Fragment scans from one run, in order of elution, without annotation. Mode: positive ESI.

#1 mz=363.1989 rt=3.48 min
363.198:100.0 / 362.242:13.1

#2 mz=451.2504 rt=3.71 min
451.251:100.0 / 449.238:2.3

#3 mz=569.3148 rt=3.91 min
569.314:100.0

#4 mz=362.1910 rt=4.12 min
362.192:100.0 / 245.069:50.8 / 227.061:40.6

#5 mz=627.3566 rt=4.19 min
627.356:100.0

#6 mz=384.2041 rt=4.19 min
384.201:100.0 / 382.194:5.8

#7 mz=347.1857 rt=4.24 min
345.184:100.0 / 344.686:60.9

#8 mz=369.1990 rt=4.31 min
369.198:100.0

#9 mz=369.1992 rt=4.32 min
369.201:100.0

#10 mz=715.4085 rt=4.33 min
715.408:100.0

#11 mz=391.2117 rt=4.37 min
391.212:100.0 / 389.208:12.5 / 149.022:17.5

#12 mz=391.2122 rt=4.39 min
391.213:100.0 / 177.112:12.9 / 149.021:19.7

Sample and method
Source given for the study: Homo sapiens
Acquired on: maXis
Preparation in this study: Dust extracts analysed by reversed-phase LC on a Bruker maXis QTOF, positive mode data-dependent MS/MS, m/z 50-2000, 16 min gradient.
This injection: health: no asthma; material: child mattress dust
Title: Mattress Dust
Keywords: asthma
Accession: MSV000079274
